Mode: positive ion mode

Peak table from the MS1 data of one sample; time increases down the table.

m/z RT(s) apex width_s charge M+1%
303.886 1090 2.4e1 16 - -
110.523 1090 1.2e1 3 - -
464.716 1090 9.1e0 6 - -
169.984 1091 1.6e1 3 - -
102.019 1091 4.1e0 5 - -
238.362 1092 9.1e0 2 - -
108.957 1092 7.1e0 3 - -
100.011 1092 7.1e0 10 - -
131.932 1092 9.5e0 3 - -
414.751 1093 1.3e1 4 - -
453.779 1094 2.0e1 5 - -
112.960 1095 2.3e1 5 - -
238.370 1095 6.1e0 4 - -
183.987 1095 1.4e1 6 - -
124.956 1095 1.0e1 3 - -
108.970 1095 4.4e0 3 - -
150.960 1096 2.0e0 5 - -
230.895 1096 5.1e0 3 - -
117.934 1097 2.3e1 5 - -
247.864 1097 1.2e1 5 - -
204.981 1097 4.1e0 3 - -
103.951 1097 3.0e0 4 - -
147.049 1097 3.0e0 4 - -
483.711 1097 2.0e0 4 - -
105.959 1097 8.1e0 7 - -
480.720 1098 1.0e1 4 - -
176.972 1098 7.1e0 5 - -
451.780 1098 8.1e0 3 - -
101.966 1098 7.1e0 7 - -
127.456 1098 5.1e0 4 - -
256.892 1099 1.8e1 6 - -
163.944 1099 9.1e0 6 - -
155.965 1099 6.1e0 4 - -
130.008 1099 5.1e0 4 - -
112.956 1099 2.4e1 8 - -
131.933 1099 1.2e1 4 - -
124.964 1099 6.1e0 4 - -
226.883 1099 2.0e0 4 - -
172.000 1100 1.1e1 5 - -
101.966 1100 7.1e0 7 - -
115.967 1100 2.6e1 4 - -
118.940 1100 1.7e1 6 - -
151.947 1100 9.1e0 3 - -
163.096 1101 4.1e0 3 - -
244.872 1102 1.5e1 3 - -
137.964 1102 9.1e0 2 - -
138.989 1102 7.1e0 4 - -
100.013 1102 4.1e0 9 - -
153.948 1102 7.1e0 4 - -
201.009 1103 3.0e0 6 - -
116.974 1103 3.0e0 7 - -
363.798 1103 1.9e1 4 - -
291.865 1103 6.1e0 4 - -
525.721 1103 3.0e0 4 - -
111.970 1104 2.5e1 5 - -
100.508 1104 8.1e0 9 - -
130.015 1104 6.1e0 6 - -
151.952 1104 8.1e0 5 - -
210.927 1104 4.1e0 5 - -
142.656 1104 2.0e0 4 - -
107.952 1105 1.1e1 7 - -
235.877 1105 1.0e1 5 - -
525.699 1105 4.1e0 4 - -
408.796 1105 2.2e1 3 - -
115.981 1105 7.1e0 4 - -
262.857 1106 1.6e1 6 - -
146.936 1106 1.2e1 3 - -
149.952 1106 1.1e1 4 - -
112.961 1106 1.4e1 8 - -
135.945 1107 1.9e1 4 - -
102.011 1107 5.9e0 11 - -
420.798 1107 5.1e0 5 - -
398.767 1107 4.1e0 5 - -
247.862 1107 3.0e0 4 - -
100.933 1108 1.0e1 12 - -
470.797 1108 6.1e0 3 - -
191.932 1108 4.1e0 4 - -
302.895 1108 3.3e0 3 - -
268.896 1108 2.0e0 4 - -
158.004 1108 1.1e1 4 - -
270.889 1109 6.6e0 6 - -
116.947 1109 5.9e0 3 - -
281.057 1109 4.1e0 4 - -
471.789 1109 4.1e0 5 - -
241.889 1109 1.8e1 5 - -
125.968 1109 1.1e1 3 - -
293.849 1109 3.0e0 5 - -
187.955 1110 7.1e0 6 - -
131.967 1110 7.1e0 6 - -
108.959 1110 4.1e0 3 - -
111.974 1111 2.0e1 4 - -
140.965 1111 1.4e1 3 - -
260.875 1111 8.1e0 4 - -
156.965 1111 1.0e1 5 - -
184.982 1112 1.3e1 7 - -
129.952 1112 1.0e1 3 - -
263.860 1112 1.8e1 4 - -
131.976 1113 7.1e0 5 - -
182.976 1114 3.9e1 5 - -
112.952 1114 1.8e1 5 - -
